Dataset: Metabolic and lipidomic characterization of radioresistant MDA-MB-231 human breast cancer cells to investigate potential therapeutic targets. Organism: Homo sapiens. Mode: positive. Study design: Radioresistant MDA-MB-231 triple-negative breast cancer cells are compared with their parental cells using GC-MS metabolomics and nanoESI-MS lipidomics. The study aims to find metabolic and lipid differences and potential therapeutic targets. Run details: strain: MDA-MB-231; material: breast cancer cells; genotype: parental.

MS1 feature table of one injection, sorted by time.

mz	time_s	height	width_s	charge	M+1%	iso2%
985.3	23	2.1e4	3	-	-	-
806.5	23	2.0e4	7	-	-	-
782.2	23	2.0e4	3	-	-	-
792.1	23	1.9e4	2	-	-	-
812.8	23	1.8e4	3	-	-	-
772.9	23	1.7e4	2	-	-	-
564.3	23	3.3e4	3	1	47	-
794.7	23	2.1e4	2	-	-	-
826.2	23	2.0e4	6	1	76	-
687.0	23	1.9e4	10	-	-	-
1009.1	23	3.2e4	2	-	-	-
610.8	23	3.1e4	6	-	-	-
611.3	23	2.9e4	3	-	-	-
610.4	23	2.6e4	4	-	-	-
686.0	23	1.9e4	11	-	-	-
626.2	23	1.7e4	2	-	-	-
593.0	23	2.7e4	8	-	-	-
808.6	23	2.7e4	4	1	67	-
504.6	23	2.3e4	4	-	-	-
1033.8	23	2.0e4	1	-	-	-
774.7	23	1.9e4	3	-	-	-
687.1	23	1.9e4	9	-	-	-
769.5	23	1.7e4	9	-	-	-
944.0	23	1.6e4	7	-	-	-
782.6	23	3.4e4	7	-	-	-
762.4	23	3.2e4	9	1	49	-
774.9	23	2.8e4	5	-	-	-
1036.9	23	2.6e4	1	-	-	-
895.2	23	2.1e4	4	-	-	-
766.4	23	1.9e4	2	-	-	-
791.3	23	1.8e4	7	-	-	-
828.6	23	1.6e4	2	-	-	-
768.6	23	2.7e4	2	1	53	-
985.9	23	1.7e4	1	-	-	-
931.9	23	1.6e4	2	-	-	-
508.6	23	3.2e4	2	-	-	-
896.5	23	2.6e4	5	-	-	-
805.4	23	2.2e4	3	-	-	-
754.5	23	1.6e4	5	-	-	-
577.7	23	2.3e4	4	-	-	-
821.1	23	2.0e4	8	-	-	-
522.3	23	1.7e4	4	-	-	-
744.2	23	1.6e4	1	-	-	-
1070.3	23	1.6e4	1	-	-	-
810.5	24	2.7e4	5	1	49	-
807.3	24	1.8e4	6	-	-	-
844.4	24	1.6e4	5	-	-	-
768.4	24	3.0e4	4	1	48	-
1168.2	24	2.5e4	2	1	83	-
735.6	24	2.5e4	4	-	-	-
810.6	24	2.5e4	7	1	53	-
815.2	24	2.2e4	11	-	-	-
1037.7	24	2.2e4	3	-	-	-
748.5	24	2.1e4	4	-	-	-
577.3	24	2.1e4	6	-	-	-
772.6	24	2.1e4	5	1	66	-
806.3	24	1.9e4	6	-	-	-
625.1	24	1.8e4	4	-	-	-
1008.4	24	1.7e4	3	-	-	-
840.7	24	1.6e4	6	-	-	-
785.8	24	3.3e4	1	-	-	-
594.6	24	2.8e4	2	-	-	-
704.6	24	2.5e4	6	1	54	-
782.8	24	2.5e4	1	-	-	-
821.4	24	2.2e4	3	-	-	-
532.5	24	2.1e4	1	-	-	-
707.6	24	1.9e4	4	-	-	-
686.0	24	1.8e4	9	-	-	-
687.7	24	1.7e4	8	-	-	-
792.7	24	1.7e4	1	-	-	-
762.4	24	3.4e4	7	-	-	-
718.5	24	2.7e4	5	-	-	-
795.4	24	1.9e4	8	-	-	-
608.2	24	1.9e4	6	-	-	-
531.7	24	1.7e4	4	-	-	-
763.0	24	1.7e4	2	-	-	-
1038.0	24	1.6e4	6	1	95	-
804.9	24	3.1e4	5	-	-	-
815.6	24	2.1e4	6	-	-	-
508.7	24	2.1e4	5	-	-	-
823.3	24	2.0e4	11	-	-	-
796.4	24	1.7e4	1	-	-	-
1032.3	24	1.6e4	7	-	-	-
1069.5	24	1.6e4	4	-	-	-
1014.5	24	2.4e4	2	-	-	-
797.5	24	2.3e4	2	-	-	-
833.7	24	2.0e4	10	-	-	-
895.8	24	3.1e4	3	-	-	-
841.2	24	1.8e4	6	-	-	-
606.9	24	1.8e4	9	-	-	-
1055.9	24	1.6e4	3	1	79	-
537.3	24	1.6e4	5	-	-	-
1035.3	25	2.3e4	4	-	-	-
685.1	25	2.1e4	6	-	-	-
750.3	25	1.8e4	5	1	51	-
565.0	25	1.7e4	10	-	-	-
1095.8	25	1.7e4	1	-	-	-
1084.4	25	2.3e4	3	-	-	-
985.1	25	2.0e4	2	-	-	-
613.0	25	1.8e4	9	-	-	-
794.4	25	1.7e4	3	-	-	-
610.9	25	3.3e4	12	-	-	-
1168.3	25	2.2e4	6	-	-	-
598.7	25	1.8e4	11	-	-	-
586.2	25	1.8e4	6	-	-	-
830.4	25	1.8e4	1	-	-	-
792.3	25	1.6e4	2	-	-	-
609.0	25	2.8e4	4	-	-	-
812.6	25	2.1e4	10	-	-	-
798.4	25	1.9e4	3	-	-	-
532.5	25	2.7e4	1	-	-	-
627.0	25	2.1e4	15	1	52	-
748.4	25	1.7e4	4	-	-	-
758.1	25	3.3e4	3	-	-	-
578.5	25	3.0e4	8	-	-	-
706.5	25	2.6e4	6	-	-	-
614.8	25	1.6e4	2	-	-	-
985.6	25	2.4e4	8	-	-	-
719.7	25	2.0e4	3	-	-	-
687.5	25	1.9e4	5	-	-	-
960.7	25	1.9e4	1	-	-	-
685.5	25	1.9e4	3	-	-	-
1059.3	25	1.6e4	1	-	-	-
563.4	26	3.3e4	1	1	38	-
508.7	26	3.0e4	1	-	-	-
564.2	26	2.7e4	5	-	-	-
834.0	26	2.2e4	6	-	-	-
811.6	26	1.7e4	4	-	-	-
615.1	26	1.7e4	13	-	-	-
1033.3	26	1.7e4	5	-	-	-
819.9	26	3.0e4	2	-	-	-
610.1	26	2.8e4	18	-	-	-
896.4	26	2.7e4	11	-	-	-
592.3	26	2.0e4	3	-	-	-
834.0	26	1.9e4	9	-	-	-
831.9	26	1.8e4	5	-	-	-
598.8	26	1.8e4	10	-	-	-
641.3	26	1.8e4	6	-	-	-
798.0	26	1.8e4	9	-	-	-
1035.8	26	2.3e4	5	1	93	-
824.4	26	2.0e4	7	-	-	-
1040.3	26	2.0e4	5	1	81	-
768.7	26	2.0e4	1	-	-	-
563.9	26	2.3e4	2	1	54	-
1033.0	26	2.1e4	2	-	-	-
832.5	26	2.0e4	7	-	-	-
763.2	26	2.0e4	4	-	-	-
1014.2	26	2.7e4	5	-	-	-
592.0	26	2.0e4	5	-	-	-
825.7	26	1.7e4	2	-	-	-
986.2	26	1.7e4	6	-	-	-
824.3	26	1.6e4	4	-	-	-
585.1	26	2.3e4	9	-	-	-
744.5	26	1.7e4	6	-	-	-
523.2	26	1.7e4	4	-	-	-
895.8	26	3.2e4	4	-	-	-
1168.5	26	2.4e4	5	-	-	-
533.2	26	2.0e4	5	-	-	-
791.1	26	1.8e4	2	1	63	-
1058.6	26	1.8e4	2	-	-	-
921.2	26	1.7e4	2	-	-	-
747.5	26	2.7e4	8	-	-	-
793.5	26	1.6e4	1	-	-	-
609.2	27	2.9e4	10	-	-	-
676.1	27	2.0e4	8	-	-	-
770.5	27	1.7e4	8	-	-	-
768.4	27	2.4e4	4	-	-	-
783.7	27	2.1e4	2	-	-	-
592.4	27	2.1e4	6	-	-	-
686.3	27	2.0e4	7	-	-	-
814.3	27	1.8e4	2	-	-	-
809.1	27	1.7e4	1	-	-	-
721.7	27	1.7e4	4	-	-	-
1071.2	27	1.7e4	5	-	-	-
820.9	27	2.2e4	6	-	-	-
730.4	27	1.9e4	9	-	-	-
1033.6	27	1.7e4	3	-	-	-
776.4	27	1.7e4	2	-	-	-
1034.9	27	1.9e4	5	-	-	-
897.0	27	1.9e4	4	-	-	-
798.6	27	2.2e4	5	-	-	-
849.7	27	2.0e4	1	1	75	-
780.6	27	2.0e4	7	-	-	-
627.5	27	1.9e4	10	-	-	-
835.1	27	1.8e4	5	-	-	-
531.8	27	1.7e4	1	-	-	-
944.2	27	1.6e4	1	-	-	-
504.6	27	2.0e4	2	-	-	-
631.1	27	1.7e4	3	-	-	-
1039.4	27	2.7e4	4	-	-	-
576.5	27	2.5e4	5	-	-	-
795.7	27	2.2e4	9	-	-	-
822.8	27	2.0e4	21	-	-	-
806.2	27	1.9e4	9	-	-	-
799.0	27	1.9e4	9	-	-	-
777.0	27	1.7e4	7	-	-	-
758.0	27	2.7e4	4	-	-	-
685.1	27	2.5e4	3	-	-	-
836.4	27	1.7e4	6	-	-	-
594.9	28	3.5e4	5	-	-	-
805.3	28	2.1e4	5	-	-	-
670.7	28	1.9e4	7	-	-	-
810.1	28	1.6e4	6	-	-	-
594.5	28	3.2e4	4	-	-	-
772.7	28	1.7e4	9	-	-	-
817.8	28	3.0e4	5	-	-	-
808.6	28	2.5e4	9	-	-	-
814.6	28	1.9e4	5	-	-	-
626.4	28	1.8e4	9	-	-	-
600.7	28	1.7e4	7	-	-	-
768.4	28	2.8e4	4	1	56	-
747.6	28	2.4e4	3	-	-	-
895.2	28	2.3e4	5	-	-	-
759.8	28	2.3e4	2	-	-	-
748.5	28	2.2e4	7	-	-	-
831.6	28	2.0e4	1	-	-	-
640.7	28	1.8e4	5	-	-	-
1072.5	28	1.7e4	7	1	81	-
1037.5	28	1.6e4	3	1	86	-
734.5	28	3.5e4	7	-	-	-
706.6	28	2.9e4	5	-	-	-
609.8	28	2.3e4	3	-	-	-
703.6	28	2.2e4	7	-	-	-
774.4	28	1.9e4	4	-	-	-
1054.4	28	1.8e4	2	-	-	-
817.4	28	2.7e4	1	-	-	-
576.0	28	2.3e4	5	-	-	-
704.4	28	2.3e4	2	-	-	-
793.4	28	1.9e4	6	-	-	-
628.0	28	1.8e4	12	-	-	-
835.2	28	1.7e4	5	-	-	-
895.6	28	2.9e4	7	-	-	-
816.8	28	2.8e4	17	-	-	-
684.0	28	2.8e4	2	-	-	-
612.0	28	2.3e4	5	-	-	-
792.5	28	2.2e4	9	-	-	-
944.0	28	2.0e4	8	-	-	-
596.7	28	1.9e4	3	-	-	-
808.6	28	2.4e4	8	-	-	-
685.1	28	2.4e4	6	-	-	-
809.0	28	2.3e4	1	-	-	-
611.7	28	2.2e4	14	-	-	-
894.6	28	1.7e4	2	-	-	-
608.0	28	1.7e4	2	-	-	-
480.8	28	1.6e4	5	-	-	-
504.6	29	1.9e4	8	-	-	-
1041.7	29	1.8e4	10	1	63	-
643.2	29	1.7e4	6	-	-	-
684.2	29	2.4e4	6	-	-	-
792.3	29	2.1e4	8	-	-	-
987.0	29	2.0e4	1	-	-	-
822.1	29	1.9e4	6	-	-	-
1170.3	29	1.7e4	2	-	-	-
671.0	29	1.7e4	5	-	-	-
1168.5	29	3.0e4	2	-	-	-
774.8	29	2.4e4	10	-	-	-
703.4	29	2.2e4	16	-	-	-
796.0	29	2.2e4	3	-	-	-
1055.2	29	2.0e4	2	-	-	-
1014.8	29	2.0e4	3	-	-	-
920.9	29	1.8e4	2	-	-	-
677.2	29	1.8e4	3	-	-	-
819.8	29	3.3e4	2	-	-	-
579.0	29	3.2e4	4	-	-	-
720.7	29	3.2e4	3	-	-	-
577.0	29	2.7e4	1	-	-	-
508.8	29	2.4e4	2	-	-	-
794.4	29	1.9e4	8	-	-	-
783.2	29	1.7e4	2	-	-	-
578.5	29	3.4e4	10	-	-	-
985.3	29	2.8e4	8	1	84	-
796.5	29	2.5e4	12	-	-	-
564.4	29	2.4e4	3	1	48	-
612.0	29	2.3e4	12	-	-	-
626.7	29	1.8e4	2	-	-	-
702.7	29	1.7e4	1	-	-	-
793.0	29	1.7e4	1	1	80	-
985.5	29	2.4e4	2	1	95	-
594.1	29	2.3e4	5	-	-	-
815.0	29	2.2e4	14	-	-	-
607.9	29	1.8e4	9	-	-	-
826.6	29	1.7e4	2	-	-	-
812.7	29	1.6e4	12	-	-	-
595.3	29	2.4e4	4	-	-	-
579.7	29	2.3e4	15	-	-	-
783.9	29	2.1e4	4	-	-	-
609.4	29	2.1e4	6	-	-	-
1156.0	29	1.7e4	3	1	66	-
806.3	29	1.6e4	4	-	-	-
532.3	29	3.5e4	2	-	-	-
507.3	29	3.2e4	1	-	-	-
593.0	29	2.6e4	6	-	-	-
797.4	29	2.4e4	11	-	-	-
795.5	29	2.0e4	5	-	-	-
716.3	29	1.7e4	1	-	-	-
768.5	29	2.4e4	6	-	-	-
810.2	29	2.2e4	5	-	-	-
744.5	29	1.8e4	6	1	68	-
798.5	30	2.0e4	4	-	-	-
943.8	30	1.9e4	8	-	-	-
1042.1	30	1.7e4	2	1	83	-
600.6	30	1.7e4	5	-	-	-
791.4	30	1.6e4	8	-	-	-
593.4	30	2.1e4	7	-	-	-
897.5	30	1.8e4	9	1	64	-
773.1	30	1.7e4	6	-	-	-
585.2	30	2.1e4	11	-	-	-
480.6	30	1.6e4	12	-	-	-
687.1	30	2.2e4	4	-	-	-
734.0	30	1.7e4	1	-	-	-
783.5	30	2.7e4	6	-	-	-
592.4	30	2.6e4	5	-	-	-
612.3	30	2.2e4	5	1	52	-
1014.7	30	1.7e4	1	-	-	-
1056.5	30	1.7e4	4	-	-	-
609.8	30	2.5e4	3	-	-	-
719.6	30	2.0e4	6	-	-	-
835.0	30	1.9e4	10	-	-	-
687.3	30	1.6e4	8	-	-	-
762.5	30	3.5e4	8	-	-	-
782.5	30	3.1e4	5	-	-	-
579.7	30	2.2e4	8	-	-	-
1042.6	30	1.6e4	1	-	-	-
810.7	30	3.1e4	4	-	-	-
780.5	30	2.2e4	8	-	-	-
615.0	30	2.1e4	5	-	-	-
703.0	30	2.0e4	7	-	-	-
593.9	30	2.0e4	1	-	-	-
775.8	30	1.9e4	2	-	-	-
747.0	30	1.6e4	1	-	-	-
584.7	30	1.6e4	1	-	-	-
1009.1	31	3.1e4	6	-	-	-
810.5	31	2.4e4	11	-	-	-
609.6	31	2.2e4	1	-	-	-
735.5	31	2.0e4	8	-	-	-
590.6	31	1.8e4	1	-	-	-
822.5	31	1.8e4	3	-	-	-
1071.7	31	2.9e4	2	-	-	-
595.9	31	2.3e4	13	1	47	-
704.5	31	2.3e4	7	-	-	-
826.3	31	2.2e4	6	-	-	-
1038.7	31	1.8e4	7	-	-	-
641.3	31	1.7e4	3	-	-	-
959.6	31	1.6e4	1	-	-	-
718.5	31	3.4e4	7	-	-	-
815.9	31	2.2e4	3	-	-	-
627.2	31	2.1e4	14	-	-	-
812.4	31	2.0e4	9	-	-	-
617.1	31	1.7e4	5	-	-	-
611.0	31	3.2e4	10	-	-	-
895.8	31	2.4e4	3	-	-	-
733.2	31	2.6e4	0	-	-	-
576.8	31	2.6e4	20	-	-	-
610.4	31	2.5e4	7	-	-	-
775.0	31	2.2e4	5	-	-	-
1043.9	31	2.0e4	5	-	-	-
747.8	31	1.9e4	2	-	-	-
600.9	31	1.6e4	5	-	-	-
684.1	31	2.8e4	2	-	-	-
833.4	31	2.4e4	1	-	-	-
747.6	31	2.1e4	2	-	-	-
748.7	31	2.0e4	3	-	-	-
824.8	31	1.9e4	11	-	-	-
817.5	31	1.9e4	1	-	-	-
676.1	31	1.6e4	3	-	-	-
833.7	31	2.8e4	2	-	-	-
808.5	31	2.5e4	8	-	-	-
831.9	31	2.2e4	4	-	-	-
1037.6	31	2.1e4	8	-	-	-
687.0	31	1.9e4	2	-	-	-
798.1	31	1.8e4	3	-	-	-
616.2	31	1.7e4	9	-	-	-
805.3	31	2.4e4	1	-	-	-
774.8	31	2.1e4	5	-	-	-
730.6	31	2.1e4	8	-	-	-
719.3	31	1.9e4	1	-	-	-
1040.2	31	1.8e4	4	1	90	-
630.9	31	1.7e4	3	-	-	-
1035.4	32	2.8e4	4	-	-	-
577.9	32	2.7e4	13	-	-	-
822.6	32	2.3e4	7	-	-	-
744.5	32	1.9e4	8	-	-	-
1034.7	32	1.8e4	8	-	-	-
816.7	32	2.8e4	4	-	-	-
608.6	32	2.8e4	7	-	-	-
562.7	32	2.1e4	1	-	-	-
849.4	32	1.8e4	4	-	-	-
895.5	32	3.4e4	7	-	-	-
818.0	32	2.9e4	4	-	-	-
595.6	32	2.2e4	4	-	-	-
595.2	32	2.8e4	1	-	-	-
799.7	32	2.0e4	1	-	-	-
688.4	32	1.6e4	2	-	-	-
796.8	32	3.4e4	2	-	-	-
790.3	32	2.7e4	9	1	80	-
532.4	32	2.6e4	1	-	-	-
806.6	32	2.1e4	6	-	-	-
1169.3	32	2.0e4	6	-	-	-
806.3	32	1.8e4	11	-	-	-
533.2	32	1.7e4	6	-	-	-
